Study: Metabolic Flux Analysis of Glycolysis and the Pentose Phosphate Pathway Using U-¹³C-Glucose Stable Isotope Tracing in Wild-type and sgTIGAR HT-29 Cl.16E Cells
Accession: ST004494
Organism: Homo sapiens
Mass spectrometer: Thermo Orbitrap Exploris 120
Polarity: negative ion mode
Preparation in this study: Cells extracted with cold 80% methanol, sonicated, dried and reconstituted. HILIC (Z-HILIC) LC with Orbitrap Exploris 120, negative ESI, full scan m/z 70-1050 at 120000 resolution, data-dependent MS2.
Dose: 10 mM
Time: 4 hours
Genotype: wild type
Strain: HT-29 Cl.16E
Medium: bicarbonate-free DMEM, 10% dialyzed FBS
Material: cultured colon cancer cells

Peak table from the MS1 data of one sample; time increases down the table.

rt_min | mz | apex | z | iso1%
0.02 | 132.8679 | 4.0e5 | - | -
0.03 | 85.0043 | 2.7e5 | - | -
0.04 | 119.9470 | 4.6e5 | - | -
0.05 | 168.9894 | 5.9e5 | - | -
0.05 | 160.8420 | 1.9e5 | - | -
0.06 | 73.0295 | 2.8e5 | - | -
0.07 | 162.8391 | 2.7e5 | - | -
0.07 | 168.9894 | 5.9e5 | - | -
0.07 | 232.9754 | 4.4e5 | - | -
0.08 | 160.8420 | 2.6e5 | - | -
0.08 | 187.8610 | 2.3e5 | - | -
0.09 | 73.0295 | 2.8e5 | - | -
0.10 | 141.0170 | 1.8e6 | - | -
0.11 | 143.9915 | 3.6e5 | - | -
0.11 | 134.0473 | 2.1e5 | - | -
0.12 | 168.9894 | 6.0e5 | - | -
0.12 | 73.0295 | 2.7e5 | - | -
0.13 | 119.9470 | 4.5e5 | - | -
0.14 | 116.9286 | 4.8e5 | - | -
0.16 | 119.9470 | 4.5e5 | - | -
0.17 | 73.0295 | 2.9e5 | - | -
0.17 | 162.8391 | 1.8e5 | - | -
0.17 | 168.9894 | 5.8e5 | - | -
0.18 | 141.0170 | 1.9e6 | - | -
0.20 | 143.9915 | 3.5e5 | - | -
0.20 | 85.0043 | 3.1e5 | - | -
0.21 | 119.9470 | 4.5e5 | - | -
0.21 | 73.0295 | 2.8e5 | - | -
0.22 | 119.9470 | 4.3e5 | - | -
0.25 | 116.9286 | 4.4e5 | - | -
0.25 | 201.0255 | 2.7e5 | - | -
0.25 | 143.9915 | 3.8e5 | - | -
0.26 | 141.0170 | 1.9e6 | - | -
0.26 | 73.0295 | 2.7e5 | - | -
0.30 | 143.9915 | 3.5e5 | - | -
0.30 | 85.0043 | 2.5e5 | - | -
0.33 | 969.6095 | 1.7e5 | 1 | 75
0.33 | 915.5991 | 1.2e6 | 1 | 56
0.33 | 666.0597 | 3.1e5 | - | -
0.33 | 773.5880 | 3.0e5 | 1 | 56
0.33 | 134.0472 | 2.1e5 | - | -
0.34 | 655.4216 | 1.8e6 | 1 | 41
0.34 | 585.3289 | 1.3e6 | 1 | 41
0.34 | 425.3061 | 9.8e5 | 1 | 37
0.34 | 564.3444 | 6.2e5 | - | -
0.34 | 555.3841 | 3.4e5 | - | -
0.34 | 209.9491 | 3.0e5 | - | -
0.34 | 723.3070 | 2.4e5 | - | -
0.34 | 245.8949 | 2.1e5 | - | -
0.34 | 822.9326 | 1.4e6 | - | -
0.34 | 661.4390 | 1.1e6 | 1 | 44
0.34 | 555.2857 | 1.0e6 | 1 | 40
0.34 | 611.0629 | 9.0e5 | 1 | 44
0.34 | 165.0408 | 8.7e5 | - | -
0.34 | 627.0584 | 8.1e5 | 1 | 26
0.34 | 297.0472 | 7.3e5 | - | -
0.34 | 243.8993 | 5.1e5 | - | -
0.34 | 149.0096 | 4.6e5 | - | -
0.34 | 463.0122 | 4.5e5 | - | -
0.34 | 988.9173 | 4.5e5 | - | -
0.34 | 465.0091 | 4.4e5 | - | -
0.34 | 659.1658 | 3.9e5 | - | -
0.34 | 436.9516 | 3.9e5 | - | -
0.34 | 359.1535 | 3.9e5 | - | -
0.34 | 402.9907 | 3.7e5 | - | -
0.34 | 457.2506 | 3.2e5 | - | -
0.34 | 461.3636 | 3.1e5 | - | -
0.34 | 438.9488 | 2.9e5 | - | -
0.34 | 293.1755 | 2.9e5 | - | -
0.34 | 351.2329 | 2.6e5 | - | -
0.34 | 445.3686 | 2.3e5 | - | -
0.34 | 404.9878 | 2.3e5 | - | -
0.34 | 605.3764 | 2.3e5 | - | -
0.34 | 978.5943 | 2.2e5 | - | -
0.34 | 787.1907 | 2.2e5 | - | -
0.34 | 498.9697 | 1.9e5 | - | -
0.34 | 462.2049 | 1.9e5 | - | -
0.34 | 434.9548 | 1.7e5 | - | -
0.35 | 242.1762 | 1.6e6 | 1 | 16
0.35 | 656.9470 | 1.3e6 | - | -
0.35 | 626.0392 | 1.2e6 | 1 | 35
0.35 | 567.2857 | 8.9e5 | 1 | 24
0.35 | 157.1234 | 7.5e5 | - | -
0.35 | 375.1848 | 5.9e5 | - | -
0.35 | 718.4170 | 3.8e5 | - | -
0.35 | 534.2627 | 3.6e5 | - | -
0.35 | 437.2404 | 3.5e5 | - | -
0.35 | 601.0169 | 3.2e5 | - | -
0.35 | 479.3742 | 3.1e5 | - | -
0.35 | 585.0223 | 3.0e5 | - | -
0.35 | 313.0786 | 3.0e5 | - | -
0.35 | 325.2173 | 2.9e5 | - | -
0.35 | 496.9728 | 2.8e5 | - | -
0.35 | 610.0441 | 2.8e5 | - | -
0.35 | 375.2417 | 2.8e5 | - | -
0.35 | 291.1967 | 2.3e5 | - | -
0.35 | 595.1534 | 2.2e5 | - | -
0.35 | 612.9562 | 2.1e5 | - | -
0.35 | 400.9937 | 2.0e5 | - | -
0.35 | 599.0203 | 2.0e5 | - | -
0.35 | 434.2660 | 1.4e6 | - | -
0.35 | 570.2601 | 1.3e6 | 1 | 44
0.35 | 558.2602 | 1.2e6 | 1 | 34
0.35 | 865.5020 | 1.1e6 | 1 | 56
0.35 | 874.4451 | 8.4e5 | 1 | 34
0.35 | 219.1754 | 8.1e5 | - | -
0.35 | 862.4450 | 6.7e5 | 1 | 55
0.35 | 321.2069 | 6.7e5 | 1 | 30
0.35 | 410.2214 | 6.6e5 | - | -
0.35 | 373.0452 | 6.2e5 | - | -
0.35 | 299.0264 | 5.7e5 | - | -
0.35 | 507.2882 | 5.4e5 | - | -
0.35 | 457.2263 | 5.4e5 | - | -
0.35 | 433.2149 | 5.2e5 | - | -
0.35 | 449.1356 | 5.1e5 | - | -
0.35 | 678.3861 | 5.1e5 | - | -
0.35 | 447.0639 | 4.5e5 | - | -
0.35 | 459.2305 | 4.2e5 | - | -
0.35 | 527.0881 | 4.0e5 | - | -
0.35 | 393.2777 | 3.8e5 | - | -
0.35 | 359.1652 | 3.5e5 | - | -
0.35 | 529.3171 | 2.7e5 | - | -
0.35 | 158.9391 | 2.6e5 | - | -
0.35 | 475.2621 | 2.6e5 | - | -
0.35 | 477.3585 | 2.3e5 | - | -
0.35 | 186.1136 | 2.3e5 | - | -
0.35 | 358.2387 | 2.2e5 | - | -
0.35 | 440.2234 | 2.2e5 | - | -
0.35 | 458.2587 | 1.9e5 | - | -
0.35 | 404.1503 | 1.4e6 | - | -
0.35 | 91.0221 | 9.4e5 | - | -
0.35 | 793.5017 | 7.7e5 | - | -
0.35 | 429.1948 | 7.7e5 | - | -
0.35 | 550.2818 | 7.2e5 | - | -
0.35 | 547.3074 | 6.9e5 | - | -
0.35 | 381.2470 | 5.2e5 | - | -
0.35 | 126.9051 | 4.8e5 | - | -
0.35 | 225.0076 | 3.7e5 | - | -
0.35 | 421.2263 | 3.5e5 | - | -
0.35 | 277.1661 | 3.5e5 | - | -
0.35 | 412.1921 | 3.4e5 | - | -
0.35 | 98.9491 | 1.9e5 | - | -
0.36 | 250.1449 | 1.7e6 | - | -
0.36 | 116.9286 | 1.3e6 | - | -
0.36 | 405.1536 | 6.8e5 | - | -
0.36 | 85.0043 | 4.8e5 | - | -
0.36 | 234.9758 | 4.3e5 | - | -
0.36 | 298.1296 | 4.1e5 | - | -
0.36 | 85.9996 | 3.3e5 | - | -
0.36 | 317.1392 | 2.4e5 | - | -
0.36 | 136.8917 | 2.4e5 | - | -
0.36 | 368.2352 | 2.3e5 | - | -
0.36 | 911.3459 | 1.8e6 | 1 | 55
0.36 | 221.1547 | 1.2e6 | - | -
0.36 | 492.0457 | 1.1e6 | 1 | 38
0.36 | 487.0513 | 7.5e5 | - | -
0.36 | 658.5165 | 7.3e5 | - | -
0.36 | 413.1969 | 6.6e5 | - | -
0.36 | 891.3675 | 6.5e5 | - | -
0.36 | 771.5177 | 6.3e5 | - | -
0.36 | 368.2417 | 6.2e5 | - | -
0.36 | 285.0535 | 5.9e5 | - | -
0.36 | 367.2311 | 4.9e5 | - | -
0.36 | 407.1874 | 4.4e5 | - | -
0.36 | 641.5725 | 4.4e5 | - | -
0.36 | 240.0593 | 3.1e5 | - | -
0.36 | 128.0353 | 2.8e5 | - | -
0.37 | 773.5327 | 1.8e6 | - | -
0.37 | 363.2516 | 1.7e6 | 1 | 34
0.37 | 224.0279 | 1.5e6 | - | -
0.37 | 765.2634 | 1.3e6 | 1 | 29
0.37 | 613.5410 | 1.3e6 | 1 | 35
0.37 | 425.0564 | 1.2e6 | - | -
0.37 | 490.9618 | 1.2e6 | - | -
0.37 | 309.2799 | 1.1e6 | - | -
0.37 | 821.5284 | 7.5e5 | - | -
0.37 | 427.0533 | 7.0e5 | - | -
0.37 | 893.3655 | 6.2e5 | - | -
0.37 | 353.2157 | 6.0e5 | - | -
0.37 | 719.4866 | 5.5e5 | - | -
0.37 | 297.2800 | 4.5e5 | - | -
0.37 | 302.1652 | 3.7e5 | - | -
0.37 | 481.2992 | 3.7e5 | - | -
0.37 | 447.2703 | 3.4e5 | - | -
0.37 | 791.4869 | 1.7e6 | 1 | 47
0.37 | 717.4710 | 9.5e5 | 1 | 43
0.37 | 167.1441 | 8.3e5 | - | -
0.37 | 585.5098 | 8.0e5 | - | -
0.37 | 472.0562 | 7.0e5 | - | -
0.37 | 307.2644 | 6.8e5 | - | -
0.37 | 631.4882 | 6.1e5 | - | -
0.37 | 397.2263 | 5.4e5 | - | -
0.37 | 78.8146 | 5.3e5 | - | -
0.37 | 425.2578 | 5.1e5 | - | -
0.37 | 73.0295 | 4.9e5 | - | -
0.37 | 697.4688 | 4.8e5 | - | -
0.37 | 154.0635 | 4.5e5 | - | -
0.37 | 477.0279 | 4.0e5 | - | -
0.37 | 295.2642 | 3.8e5 | - | -
0.37 | 121.2702 | 3.3e5 | - | -
0.37 | 297.3112 | 2.6e5 | - | -
0.38 | 239.0597 | 1.8e6 | - | -
0.38 | 685.2896 | 1.7e6 | 1 | 43
0.38 | 864.5760 | 1.4e6 | - | -
0.38 | 713.3219 | 1.1e6 | 1 | 44
0.38 | 309.1742 | 9.9e5 | - | -
0.38 | 630.4852 | 7.7e5 | - | -
0.38 | 561.4862 | 7.1e5 | - | -
0.38 | 851.5997 | 6.7e5 | - | -
0.38 | 852.6113 | 6.7e5 | - | -
0.38 | 868.6060 | 6.3e5 | - | -
0.38 | 395.2439 | 5.8e5 | - | -
0.38 | 819.5512 | 5.1e5 | - | -
0.38 | 705.2963 | 4.9e5 | - | -
0.38 | 825.5825 | 4.2e5 | - | -
0.38 | 201.0254 | 4.0e5 | - | -
0.38 | 848.5827 | 3.2e5 | - | -
0.38 | 179.1077 | 2.8e5 | - | -
0.38 | 157.0240 | 1.4e6 | - | -
0.38 | 737.2325 | 1.1e6 | 1 | 64
0.38 | 112.9856 | 1.0e6 | - | -
0.38 | 679.2809 | 9.1e5 | 1 | 43
0.38 | 75.7000 | 8.7e5 | - | -
0.38 | 892.6064 | 6.5e5 | - | -
0.38 | 353.2002 | 5.9e5 | - | -
0.38 | 171.1027 | 5.6e5 | - | -
0.38 | 75.9219 | 5.3e5 | - | -
0.38 | 277.1809 | 5.1e5 | - | -
0.38 | 323.2204 | 4.6e5 | - | -
0.38 | 824.5813 | 4.5e5 | - | -
0.38 | 183.0119 | 2.9e5 | - | -
0.39 | 201.0710 | 1.4e6 | - | -
0.39 | 866.5918 | 1.3e6 | - | -
0.39 | 347.2035 | 9.7e5 | - | -
0.39 | 838.5602 | 9.5e5 | 1 | 69
0.39 | 267.2732 | 8.0e5 | - | -
0.39 | 341.2697 | 7.2e5 | - | -
0.39 | 269.2799 | 7.1e5 | - | -
0.39 | 340.2102 | 5.4e5 | - | -
0.39 | 828.6143 | 4.9e5 | - | -
0.39 | 769.5022 | 4.5e5 | - | -
0.39 | 441.0511 | 4.4e5 | - | -
0.39 | 166.0510 | 4.0e5 | - | -
0.39 | 867.5137 | 3.3e5 | - | -
0.39 | 842.5919 | 1.8e6 | - | -
0.39 | 802.5971 | 1.7e6 | - | -
0.39 | 184.9843 | 1.0e6 | - | -
0.39 | 200.0119 | 1.0e6 | - | -
0.39 | 850.5965 | 9.0e5 | - | -
0.39 | 865.5793 | 8.6e5 | - | -
0.39 | 774.5663 | 7.9e5 | 1 | 70
0.39 | 299.2016 | 6.9e5 | - | -
0.39 | 782.3266 | 6.7e5 | - | -
0.39 | 890.5916 | 6.3e5 | - | -
0.39 | 669.4370 | 5.8e5 | - | -
0.39 | 830.6274 | 5.6e5 | - | -
0.39 | 800.5629 | 5.2e5 | - | -
0.39 | 353.2098 | 4.6e5 | - | -
0.39 | 789.5272 | 4.1e5 | - | -
0.39 | 271.2867 | 3.1e5 | - | -
0.39 | 735.5166 | 3.1e5 | - | -
0.40 | 772.5288 | 1.5e6 | - | -
0.40 | 313.1644 | 1.2e6 | - | -
0.40 | 321.2200 | 8.5e5 | - | -
0.40 | 277.2173 | 8.4e5 | - | -
0.40 | 238.0721 | 7.3e5 | - | -
0.40 | 277.1446 | 6.9e5 | - | -
0.40 | 805.6136 | 6.1e5 | - | -
0.40 | 91.0302 | 5.9e5 | - | -
0.40 | 800.5829 | 5.3e5 | - | -
0.40 | 793.5355 | 4.6e5 | - | -
0.40 | 101.0608 | 3.8e5 | - | -
0.40 | 778.5591 | 3.7e5 | - | -
0.40 | 807.6179 | 2.8e5 | - | -
0.40 | 735.4810 | 2.2e5 | - | -
0.40 | 774.5427 | 1.5e6 | 1 | 47
0.40 | 815.5634 | 1.1e6 | - | -
0.40 | 830.5919 | 1.1e6 | 1 | 62
0.40 | 766.5395 | 1.0e6 | - | -
0.40 | 765.5259 | 9.2e5 | - | -
0.40 | 653.2653 | 9.1e5 | - | -
0.40 | 152.0353 | 7.1e5 | - | -
0.40 | 754.2960 | 6.5e5 | 1 | 54
0.40 | 760.5287 | 5.6e5 | - | -
0.40 | 533.4550 | 4.9e5 | - | -
0.40 | 836.5448 | 4.7e5 | - | -
0.40 | 655.2625 | 4.1e5 | - | -
0.40 | 313.2749 | 3.7e5 | - | -
0.40 | 267.2642 | 3.4e5 | - | -
0.40 | 208.0728 | 3.4e5 | - | -
0.40 | 768.3114 | 3.3e5 | - | -
0.40 | 82.9464 | 3.1e5 | - | -
0.40 | 365.1393 | 1.7e6 | 1 | 38
0.40 | 764.5441 | 1.4e6 | - | -
0.40 | 165.0409 | 1.3e6 | - | -
0.40 | 814.5605 | 1.2e6 | - | -
0.40 | 843.5945 | 1.1e6 | - | -
0.40 | 422.3275 | 9.9e5 | 1 | 30
0.40 | 736.4922 | 8.3e5 | 1 | 51
0.40 | 827.5926 | 7.1e5 | - | -
0.40 | 803.5638 | 6.5e5 | - | -
0.40 | 262.9759 | 5.2e5 | - | -
0.40 | 149.0096 | 4.8e5 | - | -
0.40 | 740.5241 | 4.5e5 | - | -
0.40 | 853.6143 | 3.9e5 | - | -
0.40 | 445.1869 | 3.3e5 | - | -
0.40 | 237.2352 | 3.1e5 | - | -
0.40 | 90.8427 | 3.0e5 | - | -
0.40 | 249.1861 | 3.0e5 | - | -
0.40 | 723.2171 | 2.8e5 | - | -
0.41 | 762.5078 | 1.7e6 | 1 | 60
0.41 | 840.5759 | 1.5e6 | 1 | 51
0.41 | 251.2016 | 8.2e5 | - | -
0.41 | 90.7312 | 6.7e5 | - | -
0.41 | 748.5501 | 6.7e5 | 1 | 42
0.41 | 87.8406 | 6.3e5 | - | -
0.41 | 239.2017 | 6.2e5 | - | -
0.41 | 743.5424 | 5.4e5 | - | -
0.41 | 734.5133 | 5.3e5 | - | -
0.41 | 812.5445 | 4.9e5 | - | -
0.41 | 831.6310 | 4.5e5 | - | -
0.41 | 237.1860 | 4.2e5 | - | -
0.41 | 357.1495 | 4.1e5 | - | -
0.41 | 698.5130 | 3.9e5 | 1 | 47
0.41 | 87.9520 | 2.6e5 | - | -
0.41 | 764.5231 | 1.6e6 | - | -
0.41 | 793.5701 | 1.5e6 | 1 | 49
0.41 | 804.6118 | 1.1e6 | - | -
0.41 | 738.5077 | 6.5e5 | 1 | 47
0.41 | 867.5945 | 5.7e5 | - | -
0.41 | 688.4925 | 4.9e5 | - | -
0.41 | 813.5479 | 4.6e5 | - | -
0.41 | 149.0608 | 4.3e5 | - | -
0.41 | 554.2523 | 4.0e5 | - | -
0.41 | 87.6166 | 3.4e5 | - | -
0.41 | 734.4774 | 3.3e5 | - | -
0.41 | 80.0557 | 3.0e5 | - | -
0.41 | 822.5662 | 2.8e5 | - | -
0.41 | 580.2682 | 2.8e5 | - | -
0.41 | 90.9551 | 2.6e5 | - | -
0.42 | 804.5770 | 1.3e6 | 1 | 48
0.42 | 802.5599 | 1.1e6 | - | -
0.42 | 736.5135 | 1.0e6 | - | -
0.42 | 357.2660 | 9.9e5 | - | -
0.42 | 803.6010 | 8.9e5 | - | -
0.42 | 799.5606 | 7.5e5 | - | -
0.42 | 217.9765 | 7.5e5 | - | -
0.42 | 534.2837 | 5.1e5 | - | -
0.42 | 716.5238 | 4.9e5 | - | -
0.42 | 700.5282 | 3.8e5 | - | -
0.42 | 750.5283 | 3.6e5 | 1 | 60
0.42 | 339.1813 | 3.5e5 | - | -
0.42 | 672.4976 | 3.5e5 | - | -
0.42 | 388.2527 | 3.4e5 | - | -
0.42 | 779.5605 | 2.9e5 | - | -
0.42 | 687.4800 | 2.8e5 | - | -
0.42 | 597.2028 | 2.7e5 | - | -
0.42 | 664.4194 | 2.4e5 | - | -
0.42 | 235.2284 | 2.3e5 | - | -
0.42 | 299.2592 | 1.4e6 | 1 | 20
0.42 | 195.1390 | 1.4e6 | - | -
0.42 | 239.1289 | 1.3e6 | - | -
0.42 | 742.5390 | 1.0e6 | - | -
0.42 | 765.5470 | 7.6e5 | - | -
0.42 | 234.9837 | 4.9e5 | - | -
0.42 | 309.2047 | 4.9e5 | - | -
0.42 | 298.2468 | 4.4e5 | - | -
0.42 | 767.5426 | 3.7e5 | - | -
0.42 | 726.5451 | 2.8e5 | - | -
0.42 | 120.0316 | 2.5e5 | - | -
0.42 | 293.2124 | 2.0e5 | - | -
0.42 | 728.5239 | 1.8e5 | - | -
0.43 | 135.0452 | 1.4e6 | - | -
0.43 | 248.9733 | 1.1e6 | - | -
0.43 | 168.9894 | 8.7e5 | - | -
0.43 | 773.5458 | 6.6e5 | - | -
0.43 | 295.2279 | 5.7e5 | - | -
0.43 | 273.1708 | 5.6e5 | - | -
0.43 | 144.0455 | 5.3e5 | - | -
0.43 | 207.1391 | 4.8e5 | - | -
0.43 | 151.0401 | 4.8e5 | - | -
0.43 | 314.2160 | 4.1e5 | - | -
0.43 | 136.0166 | 2.4e5 | - | -
0.43 | 326.2701 | 2.4e5 | - | -
0.43 | 285.1344 | 2.1e5 | - | -
0.43 | 84.7260 | 2.0e5 | - | -
0.43 | 771.5296 | 4.2e5 | - | -
0.43 | 362.2911 | 4.1e5 | - | -
0.43 | 223.1704 | 4.1e5 | - | -
0.43 | 722.5333 | 3.3e5 | - | -
0.43 | 281.1735 | 2.8e5 | - | -
0.43 | 195.0663 | 2.6e5 | - | -
0.43 | 712.4921 | 2.5e5 | - | -
0.43 | 128.0354 | 2.3e5 | - | -
0.43 | 833.6385 | 2.2e5 | - | -
0.43 | 209.2039 | 1.9e5 | - | -
0.44 | 138.0197 | 1.8e6 | - | -
0.44 | 121.0295 | 1.5e6 | - | -
0.44 | 224.0565 | 1.1e6 | - | -
0.44 | 311.2228 | 6.6e5 | - | -
